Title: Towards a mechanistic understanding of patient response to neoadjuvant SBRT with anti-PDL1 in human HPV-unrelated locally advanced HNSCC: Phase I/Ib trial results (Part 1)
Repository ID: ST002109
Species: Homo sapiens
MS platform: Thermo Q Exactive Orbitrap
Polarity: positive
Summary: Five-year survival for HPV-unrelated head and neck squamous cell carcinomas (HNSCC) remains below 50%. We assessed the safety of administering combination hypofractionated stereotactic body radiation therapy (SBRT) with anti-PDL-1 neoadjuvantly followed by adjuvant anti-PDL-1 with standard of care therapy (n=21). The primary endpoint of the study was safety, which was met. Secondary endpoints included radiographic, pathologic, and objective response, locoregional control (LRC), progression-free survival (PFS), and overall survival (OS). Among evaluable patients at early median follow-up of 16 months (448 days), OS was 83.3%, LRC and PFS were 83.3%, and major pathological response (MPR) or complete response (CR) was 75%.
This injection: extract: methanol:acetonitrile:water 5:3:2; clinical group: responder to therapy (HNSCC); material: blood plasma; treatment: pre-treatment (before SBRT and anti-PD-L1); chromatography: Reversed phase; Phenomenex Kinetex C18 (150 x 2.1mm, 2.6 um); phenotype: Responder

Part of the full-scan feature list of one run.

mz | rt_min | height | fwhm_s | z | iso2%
577.103 | 0.61 | 9.2e4 | 3 | - | -
539.978 | 0.61 | 9.1e4 | 1 | - | -
312.910 | 0.61 | 8.9e4 | 2 | - | -
666.988 | 0.61 | 8.7e4 | 1 | - | -
720.960 | 0.61 | 7.5e4 | 1 | - | -
122.925 | 0.61 | 2.8e5 | 2 | - | -
941.320 | 0.61 | 2.7e5 | 1 | - | -
635.377 | 0.61 | 2.7e5 | 2 | - | -
907.326 | 0.61 | 2.7e5 | 2 | - | -
185.042 | 0.61 | 2.5e5 | 3 | - | -
820.817 | 0.61 | 2.3e5 | 1 | - | -
188.176 | 0.61 | 2.3e5 | 2 | - | -
779.338 | 0.61 | 2.3e5 | 1 | 2 | -
752.830 | 0.61 | 2.3e5 | 1 | - | -
745.345 | 0.61 | 2.3e5 | 1 | 2 | -
608.869 | 0.61 | 2.2e5 | 2 | - | -
813.331 | 0.61 | 2.0e5 | 2 | 2 | -
108.949 | 0.61 | 1.9e5 | 2 | - | -
881.320 | 0.61 | 1.8e5 | 1 | 2 | -
189.135 | 0.61 | 1.6e5 | 2 | - | -
462.861 | 0.61 | 1.4e5 | 2 | - | -
176.936 | 0.61 | 1.4e5 | 2 | - | -
137.010 | 0.61 | 1.0e5 | 2 | - | -
255.120 | 0.61 | 7.5e4 | 2 | - | -
199.990 | 0.62 | 2.0e5 | 2 | - | -
595.915 | 0.62 | 1.9e5 | 1 | - | -
663.901 | 0.62 | 1.2e5 | 1 | - | -
195.099 | 0.62 | 1.1e5 | 4 | - | -
84.912 | 0.62 | 1.1e5 | 2 | - | -
731.889 | 0.62 | 1.1e5 | 1 | - | -
391.952 | 0.63 | 2.7e5 | 1 | - | -
731.842 | 0.63 | 2.2e5 | 2 | - | -
666.952 | 0.63 | 2.2e5 | 1 | - | -
527.927 | 0.63 | 2.0e5 | 1 | - | -
202.006 | 0.63 | 1.3e5 | 1 | - | -
286.907 | 0.63 | 2.9e5 | 1 | - | -
305.960 | 0.63 | 2.8e5 | 2 | - | -
237.973 | 0.63 | 1.8e5 | 1 | - | -
344.865 | 0.64 | 3.2e5 | 1 | - | -
104.993 | 0.64 | 2.6e5 | 1 | - | -
150.932 | 0.64 | 2.5e5 | 1 | - | -
205.068 | 0.64 | 2.2e5 | 3 | - | -
245.949 | 0.64 | 2.1e5 | 1 | - | -
306.976 | 0.64 | 1.8e5 | 2 | - | -
284.995 | 0.64 | 1.6e5 | 4 | - | -
320.034 | 0.64 | 8.7e4 | 4 | - | -
249.983 | 0.64 | 3.5e5 | 1 | - | -
273.962 | 0.64 | 3.4e5 | 1 | - | -
200.859 | 0.64 | 3.2e5 | 1 | - | -
175.058 | 0.64 | 3.2e5 | 2 | - | -
250.996 | 0.64 | 2.8e5 | 1 | - | -
320.966 | 0.64 | 2.1e5 | 2 | - | -
312.782 | 0.64 | 1.9e5 | 2 | - | -
98.919 | 0.64 | 1.9e5 | 3 | - | -
185.032 | 0.64 | 1.5e5 | 1 | - | -
157.061 | 0.64 | 1.1e5 | 3 | - | -
112.896 | 0.64 | 1.1e5 | 1 | - | -
117.068 | 0.65 | 3.1e5 | 2 | - | -
276.119 | 0.65 | 2.0e5 | 3 | - | -
255.046 | 0.65 | 8.5e4 | 3 | - | -
143.118 | 0.65 | 3.2e5 | 1 | - | -
111.537 | 0.65 | 2.9e5 | 2 | - | -
188.128 | 0.65 | 2.7e5 | 1 | - | -
328.916 | 0.65 | 2.6e5 | 1 | - | -
220.009 | 0.65 | 2.6e5 | 1 | - | -
141.066 | 0.65 | 2.3e5 | 1 | - | -
178.086 | 0.65 | 2.2e5 | 1 | - | -
298.100 | 0.65 | 1.4e5 | 2 | - | -
205.082 | 0.65 | 1.4e5 | 2 | - | -
100.029 | 0.65 | 1.4e5 | 2 | - | -
133.061 | 0.66 | 3.5e5 | 3 | - | -
194.118 | 0.66 | 3.3e5 | 1 | - | -
250.973 | 0.66 | 3.2e5 | 1 | - | -
247.042 | 0.66 | 3.0e5 | 1 | - | -
186.019 | 0.66 | 2.9e5 | 2 | - | -
137.987 | 0.66 | 2.9e5 | 2 | - | -
189.123 | 0.66 | 2.8e5 | 2 | - | -
80.050 | 0.66 | 2.7e5 | 2 | - | -
69.046 | 0.66 | 2.7e5 | 2 | - | -
172.133 | 0.66 | 2.6e5 | 1 | - | -
88.113 | 0.66 | 2.6e5 | 1 | - | -
69.071 | 0.66 | 2.5e5 | 1 | - | -
257.999 | 0.66 | 2.4e5 | 1 | - | -
113.035 | 0.66 | 2.3e5 | 2 | - | -
302.969 | 0.66 | 2.3e5 | 1 | - | -
150.998 | 0.66 | 2.2e5 | 2 | - | -
284.003 | 0.66 | 2.2e5 | 1 | - | -
157.097 | 0.66 | 2.2e5 | 1 | - | -
144.992 | 0.66 | 2.1e5 | 2 | - | -
243.084 | 0.66 | 2.1e5 | 1 | - | -
246.090 | 0.66 | 2.1e5 | 2 | - | -
192.961 | 0.66 | 2.0e5 | 2 | - | -
141.958 | 0.66 | 2.0e5 | 2 | - | -
133.099 | 0.66 | 1.9e5 | 1 | - | -
260.949 | 0.66 | 1.9e5 | 2 | - | -
152.069 | 0.66 | 1.8e5 | 2 | - | -
153.066 | 0.66 | 1.8e5 | 3 | - | -
99.045 | 0.66 | 1.7e5 | 65 | - | -
181.008 | 0.66 | 1.7e5 | 2 | - | -
124.897 | 0.66 | 1.7e5 | 4 | - | -
245.077 | 0.66 | 1.6e5 | 2 | - | -
215.128 | 0.66 | 1.6e5 | 3 | - | -
330.913 | 0.66 | 1.5e5 | 1 | - | -
126.895 | 0.66 | 1.5e5 | 4 | - | -
193.097 | 0.66 | 1.3e5 | 1 | - | -
258.110 | 0.66 | 1.2e5 | 4 | - | -
171.185 | 0.66 | 1.1e5 | 1 | - | -
219.047 | 0.66 | 1.0e5 | 3 | - | -
99.043 | 0.66 | 8.8e4 | 2 | - | -
115.051 | 0.66 | 8.6e4 | 3 | - | -
210.050 | 0.66 | 3.2e5 | 2 | - | -
97.534 | 0.66 | 2.6e5 | 1 | - | -
298.052 | 0.66 | 2.4e5 | 4 | - | -
178.134 | 0.66 | 2.3e5 | 2 | - | -
158.003 | 0.66 | 2.2e5 | 3 | - | -
113.964 | 0.66 | 2.2e5 | 3 | - | -
209.092 | 0.66 | 2.2e5 | 2 | - | -
134.045 | 0.66 | 2.1e5 | 3 | - | -
234.024 | 0.66 | 2.0e5 | 2 | - | -
115.039 | 0.66 | 1.8e5 | 68 | - | -
150.977 | 0.66 | 1.7e5 | 1 | - | -
157.083 | 0.66 | 1.6e5 | 2 | - | -
260.106 | 0.66 | 1.4e5 | 1 | - | -
127.979 | 0.66 | 1.3e5 | 1 | - | -
193.028 | 0.66 | 1.3e5 | 3 | - | -
84.960 | 0.66 | 1.1e5 | 2 | - | -
131.049 | 0.66 | 8.9e4 | 2 | - | -
174.953 | 0.66 | 8.7e4 | 3 | - | -
232.154 | 0.67 | 2.7e5 | 2 | - | -
332.958 | 0.67 | 2.2e5 | 2 | - | -
239.149 | 0.67 | 1.9e5 | 2 | - | -
658.740 | 0.67 | 1.6e5 | 2 | - | -
111.021 | 0.67 | 1.4e5 | 3 | - | -
224.885 | 0.67 | 3.2e5 | 2 | - | -
342.847 | 0.67 | 2.5e5 | 1 | - | -
280.847 | 0.67 | 2.5e5 | 2 | - | -
310.999 | 0.67 | 2.1e5 | 1 | - | -
172.956 | 0.67 | 2.1e5 | 3 | - | -
171.076 | 0.67 | 2.1e5 | 4 | - | -
200.907 | 0.67 | 2.0e5 | 1 | - | -
258.865 | 0.67 | 1.9e5 | 1 | - | -
311.983 | 0.67 | 1.9e5 | 1 | - | -
282.844 | 0.67 | 1.7e5 | 1 | - | -
260.862 | 0.67 | 1.5e5 | 1 | - | -
98.513 | 0.67 | 1.5e5 | 4 | - | -
134.039 | 0.67 | 1.5e5 | 3 | - | -
296.024 | 0.67 | 1.3e5 | 1 | - | -
144.952 | 0.67 | 1.2e5 | 2 | - | -
271.990 | 0.67 | 1.1e5 | 2 | - | -
195.968 | 0.67 | 1.0e5 | 2 | - | -
289.017 | 0.67 | 1.0e5 | 1 | - | -
727.835 | 0.67 | 8.0e4 | 2 | - | -
208.039 | 0.67 | 7.2e4 | 2 | - | -
227.200 | 0.67 | 6.8e4 | 66 | - | -
268.978 | 0.67 | 6.3e4 | 2 | - | -
320.865 | 0.68 | 3.3e5 | 1 | - | -
158.922 | 0.68 | 3.1e5 | 2 | - | -
126.055 | 0.68 | 2.8e5 | 78 | - | -
614.776 | 0.68 | 2.8e5 | 2 | - | -
244.896 | 0.68 | 2.2e5 | 2 | - | -
278.881 | 0.68 | 2.1e5 | 2 | - | -
582.207 | 0.68 | 2.1e5 | 4 | 1 | 23
445.120 | 0.68 | 2.0e5 | 15 | - | -
171.149 | 0.68 | 2.0e5 | 9 | - | -
360.883 | 0.68 | 1.8e5 | 2 | - | -
673.850 | 0.68 | 1.5e5 | 3 | - | -
181.071 | 0.68 | 1.4e5 | 7 | - | -
245.948 | 0.68 | 1.3e5 | 2 | - | -
508.188 | 0.68 | 1.3e5 | 8 | 1 | -
656.226 | 0.68 | 1.1e5 | 2 | - | -
502.824 | 0.68 | 1.1e5 | 1 | - | -
322.862 | 0.68 | 1.0e5 | 1 | - | -
290.001 | 0.68 | 9.6e4 | 2 | - | -
240.180 | 0.68 | 8.9e4 | 2 | - | -
158.154 | 0.68 | 6.5e4 | 10 | - | -
112.087 | 0.68 | 5.7e4 | 6 | - | -
214.123 | 0.68 | 5.6e4 | 6 | - | -
198.097 | 0.68 | 5.6e4 | 2 | - | -
228.232 | 0.68 | 5.5e4 | 7 | - | -
185.128 | 0.68 | 5.3e4 | 2 | - | -
372.101 | 0.69 | 2.6e5 | 22 | - | -
86.061 | 0.69 | 1.8e5 | 14 | - | -
102.092 | 0.69 | 1.5e5 | 12 | - | -
163.060 | 0.69 | 9.5e4 | 8 | - | -
144.009 | 0.69 | 9.4e4 | 4 | - | -
338.902 | 0.69 | 9.3e4 | 4 | - | -
223.966 | 0.69 | 9.1e4 | 3 | - | -
434.169 | 0.69 | 7.5e4 | 10 | - | -
646.802 | 0.69 | 7.2e4 | 2 | - | -
224.067 | 0.69 | 5.4e4 | 7 | - | -
100.989 | 0.69 | 2.0e5 | 5 | - | -
97.077 | 0.69 | 1.8e5 | 9 | - | -
84.058 | 0.69 | 1.4e5 | 7 | - | -
90.092 | 0.69 | 1.4e5 | 14 | - | -
178.993 | 0.69 | 1.1e5 | 2 | - | -
116.995 | 0.69 | 9.2e4 | 5 | - | -
198.010 | 0.69 | 8.7e4 | 2 | - | -
199.180 | 0.69 | 6.4e4 | 11 | - | -
275.934 | 0.69 | 5.2e4 | 4 | - | -
297.916 | 0.69 | 5.0e4 | 2 | - | -
213.185 | 0.69 | 4.7e4 | 7 | - | -
75.045 | 0.69 | 3.9e4 | 7 | - | -
110.060 | 0.70 | 1.8e5 | 74 | - | -
156.984 | 0.70 | 1.5e5 | 5 | - | -
142.086 | 0.70 | 8.7e4 | 6 | - | -
120.012 | 0.70 | 7.6e4 | 5 | - | -
124.076 | 0.70 | 7.0e4 | 8 | - | -
745.844 | 0.70 | 6.5e4 | 2 | - | -
116.011 | 0.70 | 6.0e4 | 5 | - | -
158.981 | 0.70 | 5.4e4 | 5 | - | -
80.974 | 0.70 | 5.4e4 | 4 | - | -
168.961 | 0.70 | 4.0e4 | 5 | - | -
135.117 | 0.70 | 3.8e4 | 7 | - | -
182.033 | 0.70 | 3.7e4 | 4 | - | -
156.102 | 0.70 | 3.2e4 | 8 | - | -
594.158 | 0.70 | 4.1e4 | 17 | - | -
213.983 | 0.70 | 3.4e4 | 6 | - | -
115.095 | 0.70 | 2.7e4 | 3 | - | -
297.082 | 0.72 | 3.5e5 | 69 | - | -
463.130 | 0.72 | 2.8e5 | 43 | - | -
283.263 | 0.72 | 1.1e5 | 67 | - | -
154.086 | 0.72 | 1.0e5 | 10 | - | -
298.081 | 0.72 | 7.1e4 | 10 | - | -
126.066 | 0.72 | 2.9e4 | 7 | - | -
611.165 | 0.72 | 2.9e4 | 7 | - | -
668.176 | 0.72 | 2.7e4 | 6 | - | -
359.028 | 0.72 | 2.6e4 | 3 | - | -
174.113 | 0.72 | 2.6e4 | 7 | - | -
163.112 | 0.72 | 2.3e4 | 2 | - | -
125.082 | 0.72 | 6.6e4 | 10 | - | -
203.980 | 0.72 | 4.7e4 | 5 | - | -
299.079 | 0.73 | 5.4e4 | 7 | - | -
138.049 | 0.73 | 3.0e4 | 8 | - | -
107.071 | 0.73 | 2.7e4 | 4 | - | -
121.101 | 0.73 | 2.4e4 | 4 | - | -
177.102 | 0.73 | 2.8e5 | 3 | - | -
84.056 | 0.73 | 1.8e5 | 13 | - | -
373.097 | 0.73 | 1.7e5 | 17 | - | -
224.063 | 0.73 | 1.5e5 | 67 | - | -
446.120 | 0.73 | 7.1e4 | 11 | - | -
196.961 | 0.73 | 5.8e4 | 4 | - | -
148.023 | 0.73 | 5.3e4 | 4 | - | -
144.982 | 0.73 | 4.6e4 | 5 | - | -
195.138 | 0.73 | 4.3e4 | 12 | - | -
112.062 | 0.73 | 3.2e4 | 7 | - | -
218.943 | 0.73 | 3.2e4 | 4 | - | -
196.154 | 0.73 | 3.2e4 | 5 | - | -
225.185 | 0.73 | 2.9e4 | 4 | - | -
100.022 | 0.73 | 2.8e4 | 3 | - | -
165.091 | 0.73 | 2.7e4 | 6 | - | -
185.081 | 0.73 | 2.5e4 | 4 | - | -
253.216 | 0.73 | 2.5e4 | 6 | - | -
165.031 | 0.74 | 1.7e5 | 67 | - | -
100.051 | 0.74 | 5.3e4 | 11 | - | -
357.066 | 0.74 | 3.8e4 | 4 | - | -
237.221 | 0.74 | 3.2e4 | 4 | - | -
183.102 | 0.74 | 3.2e4 | 6 | - | -
192.050 | 0.74 | 3.1e4 | 3 | - | -
521.137 | 0.74 | 2.8e4 | 6 | - | -
99.092 | 0.75 | 3.4e4 | 5 | - | -
101.035 | 0.75 | 2.9e4 | 7 | - | -
223.988 | 0.75 | 2.5e4 | 3 | - | -
133.101 | 0.75 | 1.9e4 | 3 | - | -
187.071 | 0.75 | 4.3e4 | 8 | - | -
142.123 | 0.75 | 3.2e4 | 4 | - | -
126.092 | 0.75 | 2.9e4 | 3 | - | -
221.117 | 0.75 | 2.8e4 | 4 | - | -
173.071 | 0.75 | 2.6e4 | 2 | - | -
138.066 | 0.75 | 2.6e4 | 6 | - | -
174.957 | 0.75 | 2.2e4 | 2 | - | -
315.080 | 0.76 | 1.6e5 | 4 | - | -
381.986 | 0.76 | 4.9e4 | 7 | - | -
124.059 | 0.76 | 4.0e4 | 30 | - | -
360.150 | 0.76 | 2.9e4 | 7 | - | -
109.065 | 0.76 | 2.7e4 | 5 | - | -
334.975 | 0.76 | 2.6e4 | 3 | - | -
215.164 | 0.76 | 2.4e4 | 3 | - | -
70.041 | 0.76 | 2.3e4 | 4 | - | -
203.081 | 0.76 | 5.0e4 | 8 | - | -
211.169 | 0.76 | 2.8e4 | 7 | - | -
109.076 | 0.77 | 2.4e4 | 4 | - | -
194.081 | 0.77 | 1.9e4 | 3 | - | -
117.103 | 0.78 | 9.3e4 | 8 | - | -
137.987 | 0.78 | 7.3e4 | 3 | - | -
189.959 | 0.78 | 7.2e4 | 3 | - | -
220.954 | 0.78 | 4.2e4 | 2 | - | -
207.925 | 0.78 | 3.9e4 | 2 | - | -
203.975 | 0.78 | 3.8e4 | 3 | - | -
111.985 | 0.78 | 3.4e4 | 2 | - | -
172.977 | 0.78 | 1.3e5 | 3 | - | -
128.951 | 0.78 | 1.1e5 | 3 | - | -
313.948 | 0.78 | 6.2e4 | 2 | - | -
214.003 | 0.78 | 5.1e4 | 3 | - | -
169.977 | 0.78 | 5.0e4 | 3 | - | -
304.938 | 0.78 | 3.6e4 | 2 | - | -
158.961 | 0.78 | 3.4e4 | 2 | - | -
131.930 | 0.78 | 2.4e4 | 3 | - | -
187.133 | 0.78 | 2.4e4 | 6 | - | -
322.949 | 0.79 | 3.2e5 | 3 | 1 | 33
283.919 | 0.79 | 2.5e5 | 3 | - | -
299.933 | 0.79 | 1.4e5 | 3 | - | -
298.949 | 0.79 | 1.2e5 | 2 | - | -
379.899 | 0.79 | 1.1e5 | 3 | - | -
232.954 | 0.79 | 8.1e4 | 3 | - | -
233.982 | 0.79 | 7.3e4 | 4 | - | -
307.024 | 0.79 | 6.2e4 | 4 | - | -
279.927 | 0.79 | 4.7e4 | 2 | - | -
291.987 | 0.79 | 4.3e4 | 2 | - | -
277.972 | 0.79 | 4.1e4 | 2 | - | -
114.972 | 0.79 | 3.9e4 | 2 | - | -
321.998 | 0.79 | 3.9e4 | 2 | - | -
263.912 | 0.79 | 3.4e4 | 1 | - | -
381.896 | 0.79 | 3.4e4 | 2 | - | -
235.003 | 0.79 | 3.4e4 | 2 | - | -
163.112 | 0.79 | 1.9e4 | 2 | - | -
219.966 | 0.80 | 2.7e5 | 3 | - | -
332.978 | 0.80 | 9.1e4 | 3 | 1 | -
272.007 | 0.80 | 8.6e4 | 3 | - | -
276.987 | 0.80 | 5.6e4 | 3 | - | -
317.899 | 0.80 | 3.3e4 | 2 | - | -
291.951 | 0.80 | 3.0e5 | 2 | - | -
429.025 | 0.80 | 1.8e5 | 3 | - | -
201.956 | 0.80 | 1.3e5 | 4 | - | -
240.987 | 0.80 | 9.3e4 | 3 | - | -
313.034 | 0.80 | 4.7e4 | 2 | - | -
309.961 | 0.80 | 4.1e4 | 1 | - | -
595.135 | 0.80 | 3.2e4 | 2 | - | -
490.976 | 0.81 | 8.2e4 | 2 | - | -
495.931 | 0.81 | 8.1e4 | 2 | - | -
185.154 | 0.81 | 4.0e4 | 9 | - | -
125.023 | 0.81 | 3.1e5 | 1 | - | -
127.075 | 0.81 | 6.5e4 | 6 | - | -
216.792 | 0.81 | 5.5e4 | 4 | - | -
166.053 | 0.82 | 2.0e5 | 6 | - | -
153.127 | 0.82 | 5.5e4 | 14 | - | -
169.097 | 0.82 | 5.0e4 | 4 | - | -
601.046 | 0.82 | 4.8e4 | 6 | - | -
517.899 | 0.82 | 4.4e4 | 2 | - | -
113.024 | 0.82 | 4.4e4 | 10 | - | -
84.021 | 0.82 | 4.3e4 | 4 | - | -
114.064 | 0.82 | 4.2e4 | 11 | - | -
118.065 | 0.82 | 3.0e4 | 2 | - | -
128.071 | 0.82 | 2.9e5 | 69 | - | -
435.977 | 0.82 | 2.6e5 | 4 | 1 | -
192.032 | 0.82 | 2.0e5 | 3 | - | -
415.964 | 0.82 | 1.4e5 | 3 | - | -
807.061 | 0.82 | 1.3e5 | 4 | - | -
119.034 | 0.82 | 1.2e5 | 3 | - | -
101.024 | 0.82 | 9.2e4 | 3 | - | -
459.954 | 0.82 | 8.6e4 | 3 | 1 | -
291.011 | 0.82 | 8.1e4 | 4 | - | -
205.086 | 0.82 | 7.6e4 | 62 | - | -
391.987 | 0.82 | 7.2e4 | 2 | - | -
119.049 | 0.82 | 5.8e4 | 6 | - | -
209.154 | 0.82 | 3.4e4 | 26 | - | -
109.065 | 0.82 | 2.7e4 | 4 | - | -
171.029 | 0.83 | 3.3e5 | 4 | - | -
123.044 | 0.83 | 1.8e5 | 7 | - | -
207.050 | 0.83 | 1.4e5 | 3 | - | -
189.039 | 0.83 | 1.1e5 | 5 | - | -
252.972 | 0.83 | 1.1e5 | 4 | - | -
141.007 | 0.83 | 1.1e5 | 4 | - | -
115.003 | 0.83 | 1.1e5 | 3 | - | -
629.999 | 0.83 | 9.7e4 | 3 | - | -
322.077 | 0.83 | 8.8e4 | 4 | - | -
647.025 | 0.83 | 7.1e4 | 4 | - | -
610.183 | 0.83 | 6.3e4 | 5 | - | -
281.051 | 0.83 | 5.9e4 | 6 | - | -
134.045 | 0.83 | 4.6e4 | 8 | - | -
141.055 | 0.83 | 4.3e4 | 9 | - | -
155.082 | 0.83 | 4.2e4 | 25 | - | -
192.069 | 0.83 | 4.1e4 | 3 | - | -
183.138 | 0.83 | 4.1e4 | 64 | - | -
153.038 | 0.83 | 4.0e4 | 3 | - | -
839.051 | 0.83 | 3.9e4 | 2 | - | -
189.087 | 0.83 | 3.8e4 | 18 | - | -
73.029 | 0.83 | 3.7e4 | 4 | - | -
423.008 | 0.83 | 3.1e5 | 10 | 1 | -
324.129 | 0.83 | 2.7e5 | 6 | - | -
440.981 | 0.83 | 2.6e5 | 4 | - | -
72.082 | 0.83 | 2.6e5 | 3 | - | -
232.521 | 0.83 | 2.5e5 | 7 | - | -
389.111 | 0.83 | 2.4e5 | 42 | - | -
599.057 | 0.83 | 1.7e5 | 5 | 1 | -
535.949 | 0.83 | 1.3e5 | 3 | 1 | -
631.007 | 0.83 | 1.2e5 | 5 | - | -
328.983 | 0.83 | 1.0e5 | 7 | - | -
520.985 | 0.83 | 8.7e4 | 2 | - | -
161.044 | 0.83 | 8.6e4 | 3 | - | -
651.981 | 0.83 | 6.4e4 | 2 | 1 | -
374.108 | 0.83 | 5.8e4 | 2 | - | -
241.216 | 0.83 | 5.8e4 | 14 | - | -
506.996 | 0.83 | 5.3e4 | 3 | - | -
180.000 | 0.83 | 4.7e4 | 3 | - | -
137.065 | 0.83 | 4.5e4 | 15 | - | -
171.102 | 0.83 | 4.5e4 | 61 | - | -
197.006 | 0.83 | 4.3e4 | 5 | - | -
170.118 | 0.83 | 4.3e4 | 10 | - | -
153.041 | 0.83 | 4.1e4 | 2 | - | -
241.154 | 0.83 | 3.9e4 | 2 | - | -
